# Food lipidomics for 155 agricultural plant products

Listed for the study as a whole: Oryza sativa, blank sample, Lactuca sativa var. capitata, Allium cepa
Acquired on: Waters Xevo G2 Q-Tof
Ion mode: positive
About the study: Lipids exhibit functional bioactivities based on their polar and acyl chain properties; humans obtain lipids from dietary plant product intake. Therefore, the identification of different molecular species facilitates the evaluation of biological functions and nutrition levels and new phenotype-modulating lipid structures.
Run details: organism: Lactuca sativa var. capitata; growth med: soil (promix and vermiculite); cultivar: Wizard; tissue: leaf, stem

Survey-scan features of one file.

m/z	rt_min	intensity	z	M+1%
756.539	7.34	5.5e2	-	-
894.544	7.34	8.1e2	-	-
673.468	7.34	6.0e2	-	-
890.060	7.34	5.1e2	2	98
1038.879	7.37	1.3e3	-	-
169.133	7.37	6.9e2	-	-
1447.941	7.37	3.9e2	-	-
830.703	7.38	1.1e3	-	-
1025.832	7.38	6.4e2	-	-
697.462	7.38	5.0e2	-	-
651.405	7.38	4.7e2	-	-
656.622	7.38	4.6e2	-	-
784.580	7.38	4.5e2	-	-
782.528	7.38	4.4e2	-	-
635.636	7.38	3.5e2	-	-
609.612	7.39	7.3e2	-	-
188.962	7.39	6.0e2	-	-
891.070	7.39	3.8e2	-	-
914.773	7.41	1.3e3	-	-
1466.983	7.41	7.8e2	-	-
890.543	7.41	7.6e2	-	-
715.485	7.41	6.4e2	-	-
338.342	7.41	4.0e2	-	-
914.793	7.42	1.2e3	1	64
893.558	7.42	1.1e3	-	-
963.783	7.42	9.3e2	-	-
870.697	7.42	6.8e2	-	-
1022.830	7.42	6.7e2	-	-
902.762	7.42	6.5e2	-	-
780.547	7.42	5.3e2	-	-
1443.023	7.42	4.7e2	-	-
903.785	7.42	4.4e2	-	-
1469.012	7.42	4.2e2	-	-
688.473	7.42	4.2e2	-	-
1462.977	7.42	3.7e2	-	-
562.559	7.42	3.5e2	-	-
899.715	7.42	3.4e2	-	-
895.554	7.42	3.0e2	-	-
714.498	7.44	1.3e3	-	-
547.541	7.44	1.2e3	1	28
1024.836	7.44	1.1e3	1	43
913.661	7.44	8.5e2	-	-
907.743	7.44	8.3e2	-	-
409.375	7.44	7.6e2	-	-
780.561	7.44	7.5e2	-	-
891.545	7.44	7.2e2	-	-
689.481	7.44	3.4e2	-	-
445.378	7.46	1.2e3	-	-
830.720	7.46	9.4e2	-	-
177.159	7.46	4.1e2	-	-
750.700	7.48	5.3e2	-	-
906.755	7.48	4.6e2	-	-
347.276	7.48	3.7e2	-	-
643.340	7.49	7.5e2	-	-
688.497	7.49	7.5e2	-	-
898.717	7.49	7.3e2	-	-
629.602	7.49	6.7e2	-	-
645.360	7.49	4.5e2	-	-
898.544	7.49	3.7e2	-	-
583.434	7.49	3.5e2	-	-
629.584	7.50	1.2e3	-	-
203.183	7.50	1.1e3	-	-
665.637	7.50	9.2e2	-	-
147.931	7.50	8.3e2	-	-
1467.012	7.50	6.0e2	-	-
645.331	7.50	5.1e2	-	-
577.554	7.50	3.9e2	-	-
704.633	7.52	1.5e3	-	-
534.423	7.52	1.4e3	-	-
929.801	7.52	1.0e3	-	-
1009.862	7.52	9.7e2	1	72
880.741	7.52	9.5e2	-	-
881.734	7.52	9.0e2	-	-
691.503	7.52	6.4e2	-	-
666.653	7.52	5.9e2	-	-
844.615	7.52	4.9e2	-	-
536.332	7.52	4.7e2	-	-
683.663	7.52	4.2e2	-	-
255.214	7.52	3.8e2	-	-
943.807	7.53	1.4e3	-	-
682.671	7.53	7.2e2	-	-
871.686	7.53	6.0e2	-	-
859.692	7.53	4.2e2	-	-
908.519	7.53	3.3e2	-	-
921.743	7.54	8.1e2	-	-
589.595	7.54	7.3e2	-	-
784.562	7.54	3.9e2	-	-
896.683	7.54	3.1e2	-	-
994.860	7.55	1.4e3	1	86
712.489	7.55	1.3e3	-	-
1108.891	7.55	9.8e2	-	-
882.736	7.55	8.3e2	1	38
688.487	7.55	7.3e2	-	-
844.731	7.55	7.1e2	-	-
606.615	7.55	6.8e2	-	-
543.493	7.55	6.8e2	-	-
695.465	7.55	6.0e2	-	-
149.026	7.55	5.8e2	-	-
831.722	7.55	5.4e2	-	-
665.645	7.56	6.4e2	-	-
1134.912	7.56	5.3e2	-	-
687.656	7.56	5.0e2	-	-
907.511	7.56	3.9e2	-	-
691.512	7.57	9.5e2	-	-
564.555	7.57	8.4e2	-	-
190.960	7.57	6.6e2	-	-
781.549	7.57	6.4e2	-	-
397.380	7.57	5.7e2	-	-
579.423	7.57	4.9e2	-	-
705.659	7.57	4.0e2	-	-
243.211	7.57	3.9e2	-	-
445.374	7.58	1.6e3	-	-
712.500	7.58	9.8e2	-	-
1109.911	7.58	8.9e2	-	-
639.643	7.58	8.0e2	-	-
413.321	7.58	5.5e2	-	-
1061.901	7.58	3.7e2	-	-
544.501	7.58	3.0e2	-	-
445.381	7.58	1.5e3	-	-
391.338	7.58	1.2e3	-	-
715.501	7.58	8.2e2	-	-
756.554	7.58	7.5e2	-	-
552.434	7.58	7.1e2	-	-
760.579	7.58	5.3e2	-	-
695.445	7.58	5.1e2	-	-
392.278	7.58	4.7e2	-	-
596.470	7.58	4.5e2	-	-
338.346	7.58	3.4e2	-	-
177.165	7.59	1.4e3	-	-
551.422	7.59	1.1e3	-	-
893.555	7.59	7.8e2	-	-
1466.981	7.59	6.8e2	-	-
171.148	7.59	6.3e2	-	-
872.649	7.59	5.8e2	-	-
569.432	7.59	4.2e2	-	-
625.420	7.59	3.6e2	-	-
597.431	7.62	1.1e3	1	37
643.439	7.62	7.7e2	-	-
873.554	7.62	6.5e2	-	-
1183.755	7.62	6.0e2	-	-
891.038	7.62	5.8e2	2	59
149.022	7.62	5.2e2	-	-
457.375	7.62	5.1e2	-	-
575.491	7.62	4.8e2	-	-
697.491	7.62	4.3e2	-	-
695.470	7.62	4.2e2	-	-
410.385	7.62	3.9e2	-	-
782.527	7.62	3.6e2	-	-
713.515	7.62	3.2e2	-	-
890.038	7.64	1.3e3	2	133
726.696	7.64	1.1e3	-	-
782.570	7.64	8.7e2	-	-
147.934	7.64	8.6e2	-	-
409.384	7.64	7.8e2	-	-
713.491	7.64	6.7e2	-	-
754.698	7.64	5.8e2	-	-
792.696	7.64	5.5e2	-	-
750.403	7.64	4.9e2	-	-
872.726	7.64	4.3e2	-	-
1024.829	7.64	3.4e2	-	-
844.716	7.64	3.3e2	-	-
764.622	7.66	1.2e3	-	-
188.959	7.66	1.1e3	-	-
149.933	7.66	9.2e2	-	-
716.522	7.66	6.2e2	-	-
911.788	7.68	1.0e3	-	-
968.791	7.68	5.9e2	-	-
591.581	7.68	5.6e2	-	-
784.591	7.68	3.7e2	-	-
965.791	7.70	1.5e3	-	-
942.797	7.70	9.7e2	-	-
894.541	7.70	7.2e2	-	-
592.578	7.70	3.5e2	-	-
149.025	7.73	6.3e2	-	-
829.691	7.73	5.9e2	-	-
836.601	7.73	4.2e2	-	-
444.372	7.74	6.9e2	-	-
782.582	7.74	4.6e2	-	-
690.515	7.76	1.1e3	-	-
818.722	7.76	6.8e2	-	-
780.542	7.76	5.2e2	-	-
534.413	7.76	4.2e2	-	-
697.475	7.77	4.1e2	-	-
923.552	7.79	5.3e2	-	-
707.657	7.79	4.9e2	-	-
957.824	7.79	3.6e2	-	-
844.602	7.79	3.2e2	-	-
758.571	7.80	1.1e3	-	-
930.811	7.80	1.1e3	-	-
889.550	7.80	1.0e3	2	101
780.710	7.80	8.1e2	-	-
882.744	7.80	7.5e2	-	-
599.497	7.80	6.1e2	-	-
575.501	7.80	3.3e2	-	-
149.021	7.82	7.5e2	-	-
531.416	7.82	6.4e2	-	-
715.530	7.82	5.1e2	-	-
891.560	7.82	5.1e2	-	-
747.610	7.82	5.0e2	-	-
766.899	7.82	4.9e2	-	-
444.380	7.82	3.9e2	-	-
692.521	7.82	3.9e2	-	-
1036.880	7.86	1.3e3	-	-
781.668	7.86	6.8e2	-	-
706.637	7.86	6.1e2	-	-
409.385	7.86	5.7e2	-	-
597.479	7.86	3.8e2	-	-
1038.875	7.89	7.8e2	-	-
875.713	7.91	1.3e3	-	-
1036.829	7.91	8.8e2	-	-
898.545	7.91	6.0e2	2	94
691.510	7.91	5.4e2	-	-
893.552	7.91	4.9e2	-	-
900.053	7.91	4.1e2	-	-
784.546	7.91	3.4e2	1	67
714.493	7.94	1.5e3	-	-
1000.863	7.94	9.4e2	-	-
956.837	7.94	7.1e2	-	-
1023.895	7.94	6.5e2	-	-
712.469	7.94	6.1e2	-	-
1136.941	7.94	5.4e2	-	-
1036.869	7.96	1.3e3	1	77
941.806	7.96	9.2e2	-	-
891.043	7.96	3.1e2	-	-
902.742	7.97	1.5e3	1	36
925.801	7.97	1.3e3	-	-
756.548	7.97	7.7e2	-	-
780.558	7.97	5.1e2	-	-
899.562	7.97	4.8e2	-	-
949.809	7.97	4.7e2	-	-
958.811	7.97	3.4e2	-	-
967.829	7.99	1.1e3	-	-
917.699	7.99	8.5e2	-	-
1026.871	7.99	8.0e2	-	-
553.443	7.99	4.6e2	-	-
985.638	7.99	3.9e2	-	-
1013.857	8.00	9.9e2	1	40
910.782	8.00	9.3e2	-	-
949.769	8.00	7.9e2	-	-
833.742	8.00	5.4e2	-	-
169.133	8.00	5.2e2	-	-
690.503	8.02	1.4e3	-	-
829.702	8.02	9.8e2	-	-
715.513	8.02	5.2e2	-	-
634.650	8.03	1.1e3	-	-
780.541	8.03	4.7e2	-	-
783.737	8.03	4.6e2	-	-
950.800	8.03	3.5e2	-	-
675.678	8.03	3.3e2	-	-
872.572	8.04	1.3e3	-	-
1467.003	8.04	4.1e2	-	-
899.073	8.04	4.1e2	-	-
782.715	8.05	8.6e2	-	-
617.620	8.05	7.1e2	-	-
754.727	8.05	5.1e2	1	27
587.586	8.05	1.6e3	1	48
149.932	8.05	8.0e2	-	-
699.641	8.05	6.4e2	-	-
606.623	8.05	4.4e2	-	-
587.560	8.06	7.9e2	-	-
710.474	8.06	3.3e2	-	-
170.129	8.06	1.0e3	-	-
535.433	8.06	5.6e2	-	-
885.555	8.06	4.6e2	-	-
591.598	8.06	4.1e2	-	-
884.792	8.06	3.5e2	-	-
1129.312	8.06	3.2e2	-	-
715.528	8.06	3.1e2	-	-
944.860	8.07	6.5e2	-	-
780.566	8.07	5.4e2	-	-
708.657	8.07	4.3e2	-	-
887.551	8.07	4.0e2	-	-
716.514	8.07	3.4e2	-	-
768.677	8.07	3.1e2	-	-
641.577	8.07	7.2e2	-	-
700.645	8.07	6.2e2	-	-
956.836	8.07	5.7e2	-	-
167.033	8.07	5.1e2	-	-
1038.870	8.07	4.7e2	-	-
756.577	8.08	6.1e2	-	-
783.725	8.08	3.8e2	-	-
139.121	8.08	3.7e2	-	-
924.795	8.08	1.0e3	-	-
758.581	8.08	8.2e2	-	-
808.543	8.08	6.8e2	-	-
806.540	8.08	3.1e2	-	-
1130.320	8.08	3.1e2	1	95
690.511	8.09	1.3e3	-	-
927.749	8.09	5.9e2	-	-
756.537	8.09	4.4e2	-	-
892.523	8.09	4.3e2	-	-
822.737	8.09	3.9e2	-	-
963.838	8.09	3.6e2	-	-
724.688	8.09	3.5e2	-	-
404.777	8.10	5.7e2	-	-
171.148	8.10	4.4e2	-	-
888.564	8.10	3.0e2	-	-
923.752	8.10	7.0e2	-	-
129.103	8.10	4.7e2	-	-
768.653	8.10	3.8e2	-	-
957.832	8.10	3.6e2	-	-
849.767	8.10	3.5e2	-	-
886.772	8.11	5.2e2	-	-
1464.998	8.11	3.8e2	-	-
873.561	8.11	3.5e2	-	-
766.644	8.11	6.2e2	1	66
338.342	8.11	5.3e2	-	-
149.930	8.11	8.6e2	-	-
684.661	8.11	8.3e2	-	-
1037.871	8.11	5.4e2	-	-
334.264	8.11	4.7e2	-	-
759.568	8.12	6.9e2	-	-
885.784	8.12	9.7e2	-	-
884.774	8.12	9.5e2	-	-
780.545	8.12	6.3e2	-	-
1037.892	8.12	3.6e2	-	-
188.959	8.13	8.8e2	-	-
808.747	8.13	8.4e2	-	-
887.572	8.13	3.9e2	-	-
809.565	8.13	3.5e2	-	-
829.702	8.13	3.1e2	-	-
771.519	8.13	7.9e2	-	-
889.554	8.13	7.2e2	-	-
773.530	8.13	6.0e2	-	-
715.513	8.13	4.5e2	-	-
808.568	8.13	3.7e2	-	-
794.740	8.13	3.6e2	-	-
966.856	8.13	3.5e2	-	-
963.814	8.13	3.1e2	-	-
1036.893	8.14	5.4e2	-	-
794.717	8.14	5.0e2	1	71
891.056	8.14	4.0e2	-	-
723.674	8.14	3.3e2	-	-
913.820	8.14	3.0e2	-	-
1023.899	8.14	1.2e3	-	-
409.380	8.14	1.1e3	-	-
149.023	8.14	7.2e2	-	-
808.553	8.14	6.0e2	-	-
924.814	8.14	4.8e2	-	-
758.547	8.14	4.1e2	-	-
888.063	8.14	3.9e2	-	-
885.575	8.14	3.7e2	-	-
926.810	8.14	3.4e2	-	-
780.572	8.14	3.4e2	-	-
139.126	8.14	3.2e2	-	-
147.931	8.15	8.6e2	-	-
772.713	8.15	8.5e2	-	-
684.645	8.15	5.5e2	-	-
279.153	8.15	4.4e2	-	-
171.145	8.15	3.9e2	-	-
773.706	8.15	3.8e2	-	-
773.548	8.15	3.4e2	-	-
994.879	8.15	3.1e2	-	-
683.669	8.15	1.5e3	-	-
896.782	8.15	6.0e2	-	-
188.963	8.15	4.8e2	-	-
535.426	8.15	4.5e2	-	-
710.473	8.15	3.1e2	-	-
889.545	8.15	1.0e3	2	103
190.958	8.15	8.1e2	-	-
959.850	8.15	5.9e2	-	-
809.734	8.15	5.3e2	-	-
906.058	8.15	3.0e2	-	-
893.541	8.16	9.8e2	-	-
1024.903	8.16	7.1e2	-	-
169.133	8.16	5.8e2	-	-
924.800	8.16	4.2e2	-	-
1063.928	8.16	3.3e2	-	-
1025.919	8.16	3.2e2	-	-
966.824	8.16	3.2e2	-	-
895.568	8.17	3.8e2	-	-
848.778	8.18	9.7e2	-	-
690.513	8.19	1.1e3	-	-
942.817	8.19	1.1e3	-	-
887.784	8.19	7.7e2	-	-
599.499	8.19	3.8e2	-	-
338.339	8.19	3.1e2	-	-
892.550	8.20	3.2e2	-	-
894.736	8.20	3.2e2	-	-
712.492	8.21	9.7e2	-	-
1002.860	8.21	7.8e2	1	80
894.542	8.21	7.7e2	-	-
888.799	8.21	6.4e2	-	-
928.807	8.21	5.7e2	-	-
958.855	8.21	4.7e2	-	-
916.846	8.21	4.5e2	-	-
988.855	8.22	1.3e3	1	54
893.704	8.22	9.1e2	-	-
961.628	8.22	3.3e2	-	-
895.715	8.22	3.3e2	-	-
847.732	8.22	8.7e2	-	-
690.497	8.22	8.3e2	-	-
876.768	8.22	5.2e2	-	-
702.623	8.22	4.8e2	-	-
199.168	8.22	3.1e2	-	-
943.811	8.23	7.2e2	-	-
716.522	8.23	4.2e2	-	-
665.685	8.24	8.7e2	-	-
782.569	8.24	8.2e2	-	-
929.819	8.24	5.2e2	-	-
